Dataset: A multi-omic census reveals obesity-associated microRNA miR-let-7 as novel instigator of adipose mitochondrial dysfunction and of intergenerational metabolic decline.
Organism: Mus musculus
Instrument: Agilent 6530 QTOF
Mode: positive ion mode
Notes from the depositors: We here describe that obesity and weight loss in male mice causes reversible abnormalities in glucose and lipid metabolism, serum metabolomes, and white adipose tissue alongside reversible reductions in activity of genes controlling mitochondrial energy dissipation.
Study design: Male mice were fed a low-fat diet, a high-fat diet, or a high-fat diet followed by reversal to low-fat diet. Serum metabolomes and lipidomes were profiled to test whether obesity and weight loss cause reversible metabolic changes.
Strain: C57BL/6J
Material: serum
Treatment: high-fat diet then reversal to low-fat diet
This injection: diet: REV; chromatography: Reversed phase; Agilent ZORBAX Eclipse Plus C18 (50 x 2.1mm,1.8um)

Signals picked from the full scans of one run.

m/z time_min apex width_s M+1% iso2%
143.958 7.20 8.7e2 7 - -
832.429 7.20 7.2e2 4 - -
396.332 7.20 6.8e2 2 - -
406.204 7.20 1.2e3 15 - -
447.345 7.20 1.1e3 17 - -
920.567 7.20 9.2e2 4 - -
455.307 7.20 8.8e2 4 - -
143.960 7.20 6.8e2 5 - -
1038.628 7.20 6.7e2 6 - -
145.112 7.21 9.1e2 9 - -
899.435 7.21 8.9e2 5 - -
276.167 7.21 8.0e2 2 - -
65.020 7.21 7.9e2 7 - -
391.280 7.21 7.7e2 2 - -
576.411 7.21 7.1e2 1 - -
121.140 7.22 1.7e3 6 - -
352.334 7.22 1.3e3 1 - -
271.153 7.22 8.5e2 12 - -
124.089 7.22 6.9e2 2 - -
443.309 7.22 1.1e3 5 - -
532.383 7.22 9.3e2 2 - -
332.208 7.22 9.0e2 6 - -
925.519 7.22 7.8e2 5 - -
902.428 7.22 6.8e2 5 - -
434.337 7.23 1.3e3 4 - -
663.453 7.23 9.2e2 9 - -
528.413 7.23 7.9e2 4 - -
485.192 7.23 1.6e3 8 - -
258.245 7.23 9.6e2 4 - -
147.077 7.23 8.2e2 3 - -
294.177 7.23 7.5e2 3 - -
917.393 7.23 7.1e2 3 - -
488.353 7.24 7.4e2 2 - -
405.286 7.25 9.4e2 2 - -
501.167 7.25 9.1e2 11 - -
449.288 7.25 6.9e2 2 - -
484.382 7.25 1.8e3 3 - -
291.256 7.25 8.4e2 3 - -
766.529 7.25 6.8e2 16 - -
406.278 7.26 2.3e3 1 - -
440.358 7.26 2.1e3 3 - -
357.262 7.26 1.9e3 3 - -
743.422 7.26 1.2e3 1 - -
522.351 7.26 9.2e2 3 - -
195.124 7.26 8.9e2 5 - -
341.278 7.26 7.2e2 6 - -
396.331 7.27 2.3e3 3 30 -
485.189 7.27 1.2e3 6 48 -
335.276 7.27 1.0e3 3 - -
308.280 7.27 1.3e3 3 - -
586.306 7.27 8.1e2 2 - -
722.505 7.27 7.2e2 4 69 -
243.132 7.28 8.3e2 2 - -
313.234 7.28 2.1e3 4 - -
434.195 7.28 6.8e2 4 - -
184.986 7.29 3.1e3 3 - -
226.952 7.29 2.1e3 14 - -
121.139 7.29 1.7e3 5 - -
118.085 7.29 1.0e3 4 - -
455.311 7.29 9.4e2 6 - -
323.160 7.29 8.5e2 2 - -
274.278 7.29 6.9e2 3 - -
293.171 7.30 2.5e3 2 - -
147.078 7.30 1.3e3 5 - -
186.981 7.30 1.3e3 4 - -
143.959 7.30 1.2e3 4 - -
273.167 7.30 8.1e2 3 - -
99.969 7.30 7.9e2 3 - -
227.126 7.30 2.7e3 7 - -
122.093 7.30 1.5e3 33 - -
217.106 7.30 1.4e3 16 - -
114.068 7.30 1.1e3 12 - -
100.184 7.30 8.4e2 33 - -
301.145 7.31 1.1e3 3 - -
150.027 7.31 1.0e3 9 - -
327.238 7.31 7.4e2 2 - -
205.086 7.31 3.5e3 2 - -
64.081 7.31 8.1e2 22 - -
229.274 7.31 7.0e2 4 - -
415.300 7.32 1.3e3 3 - -
410.348 7.32 1.3e3 4 - -
100.156 7.32 1.5e3 7 - -
339.271 7.33 7.4e2 5 - -
944.993 7.33 6.7e2 10 - -
371.277 7.33 1.3e3 2 - -
352.332 7.34 1.1e3 3 - -
415.306 7.34 7.9e2 6 - -
923.013 7.34 1.5e3 51 - -
366.322 7.34 1.3e3 1 - -
158.151 7.34 7.7e2 8 - -
362.928 7.34 7.1e2 8 - -
379.260 7.36 7.3e2 6 - -
998.694 7.36 6.9e2 7 - -
422.323 7.36 1.4e3 6 - -
158.964 7.36 1.1e3 26 - -
405.296 7.36 8.9e2 4 - -
391.285 7.36 8.7e2 10 - -
426.311 7.36 8.2e2 6 - -
459.276 7.36 7.8e2 3 - -
443.302 7.37 1.9e3 9 - -
480.234 7.37 1.3e3 14 - -
861.606 7.37 8.5e2 7 - -
371.281 7.37 7.7e2 2 - -
901.422 7.38 2.5e3 6 53 -
434.334 7.38 1.7e3 20 - -
978.616 7.38 8.5e2 5 - -
896.467 7.38 1.1e3 7 69 -
422.326 7.39 1.5e3 2 - -
332.206 7.39 7.3e2 5 - -
337.164 7.39 6.9e2 12 - -
917.399 7.39 1.4e3 6 - -
352.338 7.39 1.0e3 11 - -
407.212 7.39 7.1e2 5 - -
186.982 7.39 7.1e2 14 - -
417.299 7.40 1.5e3 23 - -
443.309 7.40 1.3e3 3 35 -
294.180 7.40 1.0e3 9 - -
678.470 7.40 8.8e2 5 - -
405.291 7.40 8.0e2 5 - -
664.459 7.40 6.8e2 3 - -
570.594 7.41 6.7e2 4 - -
458.285 7.41 1.2e3 5 - -
319.226 7.41 9.8e2 8 - -
426.319 7.41 6.7e2 5 - -
376.234 7.42 7.7e2 3 - -
428.308 7.42 7.2e2 3 - -
389.231 7.43 1.1e3 2 - -
384.275 7.43 1.0e3 2 - -
523.359 7.43 2.3e3 10 - -
369.126 7.43 2.0e3 2 28 -
342.369 7.43 1.1e3 2 32 -
428.299 7.43 8.0e2 4 - -
229.271 7.43 6.8e2 11 - -
121.139 7.44 1.5e3 4 - -
182.190 7.44 1.3e3 32 - -
114.069 7.44 1.1e3 2 - -
270.242 7.44 1.0e3 1 - -
663.454 7.44 1.0e3 26 - -
898.610 7.45 1.0e3 4 59 -
612.325 7.45 8.3e2 9 - -
544.338 7.46 3.9e3 10 32 -
518.327 7.46 1.3e3 4 - -
854.582 7.46 3.9e3 3 44 17
455.298 7.46 1.0e3 3 - -
875.505 7.46 7.9e2 3 - -
332.210 7.46 7.4e2 5 - -
391.279 7.47 7.6e2 3 - -
679.484 7.47 8.3e2 2 - -
104.190 7.47 7.8e2 4 - -
121.169 7.48 8.8e2 3 - -
158.153 7.48 7.2e2 18 - -
815.513 7.48 2.8e3 4 47 18
831.486 7.48 1.2e3 5 82 31
399.275 7.49 9.7e2 2 - -
560.367 7.49 7.4e2 3 - -
360.340 7.49 6.7e2 10 - -
257.303 7.49 8.5e2 11 - -
771.488 7.50 3.5e3 4 43 -
915.408 7.50 1.3e3 5 - -
483.245 7.50 9.9e2 3 - -
458.275 7.50 1.2e3 5 - -
478.291 7.50 8.1e2 4 - -
455.311 7.50 8.1e2 4 - -
787.463 7.51 1.7e3 4 - -
100.156 7.51 1.4e3 1 - -
743.435 7.51 1.3e3 4 58 -
590.430 7.51 7.9e2 5 - -
261.132 7.52 9.8e2 25 - -
997.681 7.52 7.8e2 4 - -
430.915 7.52 7.6e2 11 - -
727.460 7.52 3.2e3 4 40 17
485.192 7.52 1.4e3 11 35 -
854.582 7.53 1.4e3 4 - -
114.065 7.53 9.1e2 5 - -
379.260 7.53 8.0e2 2 - -
227.126 7.53 1.9e3 17 - -
341.282 7.53 1.5e3 10 - -
699.408 7.53 1.4e3 3 36 23
477.280 7.53 7.0e2 4 - -
448.346 7.53 6.9e2 9 - -
683.434 7.54 2.7e3 4 47 32
943.991 7.54 2.0e3 101 29 -
655.378 7.54 9.3e2 4 38 -
339.268 7.54 8.2e2 13 - -
64.082 7.55 8.0e2 8 - -
639.408 7.55 2.5e3 3 38 -
340.359 7.55 1.8e3 17 - -
329.165 7.55 1.5e3 1 - -
100.158 7.55 1.2e3 2 - -
861.613 7.55 9.1e2 15 - -
595.381 7.57 1.7e3 3 61 -
217.105 7.57 1.3e3 6 - -
428.300 7.57 1.2e3 2 - -
915.419 7.58 1.5e3 7 79 -
551.356 7.58 2.3e3 3 34 -
406.202 7.58 1.5e3 33 - -
1036.653 7.58 7.2e2 5 - -
370.294 7.59 3.5e3 3 - -
507.329 7.59 3.1e3 3 39 -
415.315 7.59 1.1e3 5 - -
145.075 7.60 1.3e3 3 - -
121.170 7.60 9.0e2 22 - -
502.378 7.60 4.0e3 4 41 -
375.251 7.60 3.7e3 3 40 -
435.249 7.60 1.3e3 2 - -
417.295 7.60 1.1e3 2 - -
383.205 7.60 8.3e2 7 - -
397.290 7.60 7.1e2 4 - -
145.985 7.61 1.8e3 12 - -
122.093 7.61 1.3e3 14 - -
479.278 7.61 8.8e2 2 - -
403.240 7.61 7.5e2 2 - -
121.140 7.62 1.5e3 17 - -
114.067 7.62 8.4e2 2 - -
293.175 7.63 3.7e3 20 - -
323.123 7.63 1.7e3 3 - -
417.300 7.63 1.5e3 13 40 -
100.156 7.63 1.2e3 11 - -
455.309 7.63 9.8e2 4 - -
501.167 7.64 8.4e2 12 - -
128.151 7.64 8.0e2 15 - -
257.304 7.64 7.4e2 7 - -
426.307 7.64 6.9e2 7 - -
405.300 7.64 6.7e2 5 - -
294.181 7.64 8.1e2 5 - -
145.079 7.65 1.2e3 3 - -
360.346 7.65 7.2e2 4 - -
380.338 7.65 7.1e2 6 - -
276.167 7.65 1.1e3 3 - -
844.519 7.66 9.2e2 4 77 -
379.265 7.66 7.4e2 3 - -
362.925 7.66 7.1e2 4 - -
100.183 7.66 6.8e2 5 - -
844.528 7.66 1.0e3 4 - -
339.275 7.66 9.4e2 7 - -
229.273 7.67 7.6e2 7 - -
332.208 7.67 7.6e2 16 - -
860.606 7.68 2.6e3 27 - -
458.340 7.68 1.0e3 3 - -
767.526 7.68 6.8e2 10 - -
800.492 7.68 1.3e3 4 - -
263.080 7.68 7.0e2 4 - -
916.423 7.69 1.3e3 4 - -
458.276 7.69 1.3e3 9 - -
896.501 7.69 8.6e2 3 - -
448.349 7.69 7.3e2 10 - -
158.964 7.69 1.2e3 20 - -
901.435 7.69 1.2e3 5 33 -
103.131 7.69 1.1e3 6 - -
383.205 7.69 7.8e2 4 - -
443.307 7.70 2.0e3 8 - -
399.218 7.70 1.3e3 5 28 -
861.615 7.70 9.7e2 15 - -
523.357 7.70 8.1e2 3 - -
273.169 7.70 7.9e2 7 - -
341.273 7.70 6.9e2 8 - -
712.435 7.70 6.8e2 4 50 -
352.338 7.70 1.0e3 28 - -
498.903 7.71 8.0e2 2 - -
271.152 7.71 7.5e2 5 - -
145.077 7.72 1.3e3 4 - -
422.322 7.73 1.5e3 3 - -
114.067 7.73 1.0e3 8 - -
522.598 7.73 7.0e2 7 - -
405.298 7.73 6.8e2 2 - -
417.295 7.74 1.4e3 5 - -
391.287 7.74 8.4e2 2 - -
457.274 7.74 4.0e3 46 - -
360.342 7.74 8.1e2 11 - -
459.279 7.74 6.9e2 2 - -
915.413 7.75 3.2e3 3 64 32
391.281 7.75 9.4e2 8 - -
273.167 7.75 7.6e2 2 - -
485.188 7.75 1.5e3 6 - -
342.372 7.75 1.4e3 33 - -
294.177 7.75 9.5e2 7 - -
352.335 7.75 8.4e2 5 - -
340.361 7.76 1.6e3 2 - -
294.939 7.76 7.3e2 5 - -
997.694 7.76 7.5e2 17 - -
217.104 7.78 1.4e3 4 - -
455.298 7.78 9.5e2 2 - -
339.266 7.78 6.9e2 4 - -
100.184 7.78 6.8e2 2 - -
480.233 7.79 1.1e3 5 - -
229.272 7.79 1.0e3 13 - -
383.206 7.80 6.9e2 9 - -
59.063 7.80 6.8e2 4 - -
251.048 7.81 2.7e3 3 - -
498.900 7.81 7.6e2 7 - -
703.508 7.81 6.7e2 3 57 -
64.081 7.81 8.8e2 8 - -
337.161 7.81 8.5e2 9 - -
145.080 7.82 1.1e3 2 - -
810.555 7.82 7.5e2 7 - -
59.061 7.82 7.1e2 11 - -
216.922 7.82 8.6e2 13 - -
145.984 7.83 1.6e3 10 - -
226.952 7.84 2.7e3 32 - -
406.204 7.84 1.6e3 6 - -
600.469 7.84 7.8e2 6 - -
459.264 7.84 7.7e2 2 - -
150.026 7.84 1.0e3 11 - -
273.167 7.84 9.8e2 6 - -
430.914 7.84 9.1e2 25 - -
422.324 7.85 1.7e3 6 - -
894.495 7.85 7.1e2 4 - -
342.372 7.85 1.4e3 14 - -
455.304 7.85 1.0e3 7 - -
298.345 7.85 6.7e2 11 - -
429.316 7.86 2.3e3 6 27 -
469.382 7.86 7.3e2 3 - -
294.181 7.86 1.1e3 7 - -
425.364 7.86 1.0e3 7 - -
473.337 7.86 8.7e2 2 - -
178.122 7.86 8.1e2 4 - -
195.124 7.86 7.9e2 9 - -
381.341 7.86 7.4e2 6 - -
997.696 7.86 7.4e2 8 - -
64.080 7.87 8.7e2 2 - -
340.357 7.87 1.8e3 8 - -
363.311 7.87 1.2e3 4 - -
273.163 7.87 7.1e2 3 - -
458.283 7.88 1.5e3 3 - -
227.125 7.88 1.4e3 11 - -
271.152 7.88 9.9e2 3 - -
147.982 7.88 9.0e2 11 - -
90.977 7.89 2.3e3 65 - -
103.131 7.89 1.0e3 11 - -
360.346 7.89 6.8e2 5 - -
468.393 7.89 2.0e3 6 - -
217.106 7.90 1.2e3 9 - -
380.338 7.90 2.8e3 5 - -
385.293 7.90 2.7e3 6 - -
362.926 7.90 8.0e2 13 - -
664.450 7.90 7.9e2 5 - -
261.131 7.91 1.2e3 22 - -
391.273 7.91 1.2e3 2 - -
688.518 7.91 1.0e3 3 - -
413.240 7.91 9.7e2 3 - -
186.981 7.91 7.0e2 4 - -
130.159 7.92 3.7e3 66 - -
147.986 7.92 7.1e2 3 - -
644.493 7.92 2.0e3 3 36 -
340.361 7.92 1.8e3 3 - -
107.967 7.92 8.8e2 8 - -
64.081 7.92 8.2e2 3 - -
227.128 7.93 1.3e3 6 - -
182.189 7.93 1.1e3 8 - -
128.148 7.93 7.4e2 2 - -
663.446 7.93 8.0e2 3 - -
178.122 7.93 7.5e2 2 - -
304.297 7.93 7.5e2 5 - -
273.224 7.94 1.8e3 3 - -
600.466 7.95 2.3e3 3 28 -
455.309 7.95 1.1e3 4 - -
124.085 7.95 9.0e2 6 - -
878.475 7.95 6.9e2 4 - -
228.269 7.95 3.6e3 31 - -
135.002 7.95 7.2e2 9 - -
256.300 7.96 3.7e3 73 27 -
834.450 7.96 8.2e2 9 60 -
355.281 7.96 8.1e2 6 - -
399.302 7.96 7.0e2 2 - -
556.441 7.96 3.0e3 3 46 14
294.177 7.96 9.8e2 4 - -
121.172 7.97 8.6e2 2 - -
561.395 7.97 8.1e2 2 - -
360.340 7.97 7.9e2 4 - -
327.382 7.97 3.3e3 57 18 -
427.252 7.97 2.2e3 4 - -
810.555 7.97 7.5e2 14 60 -
512.415 7.98 4.2e3 3 30 -
517.370 7.98 8.1e2 3 - -
391.283 7.98 1.2e3 2 - -
448.342 7.98 9.1e2 2 - -
501.162 7.98 8.7e2 11 - -
790.423 7.98 7.9e2 4 - -
332.208 7.98 7.7e2 3 - -
473.344 7.99 1.5e3 3 - -
489.319 7.99 7.5e2 2 - -
429.318 8.00 2.9e3 3 - -
121.140 8.00 1.7e3 12 - -
722.505 8.00 1.1e3 10 - -
357.241 8.00 2.9e3 2 - -
401.271 8.00 1.6e3 2 - -
128.151 8.00 1.1e3 11 - -
496.342 8.00 8.3e2 8 - -
894.484 8.00 7.5e2 11 - -
151.097 8.00 6.7e2 4 - -
405.295 8.01 1.2e3 6 - -
407.332 8.01 1.0e3 3 - -
445.293 8.01 9.6e2 3 - -
522.350 8.01 9.3e2 4 - -
637.466 8.01 7.8e2 6 - -
792.431 8.01 6.7e2 7 - -
57.071 8.02 1.9e3 10 - -
417.299 8.02 1.8e3 7 - -
130.160 8.02 1.6e3 2 - -
103.959 8.02 9.6e2 3 - -
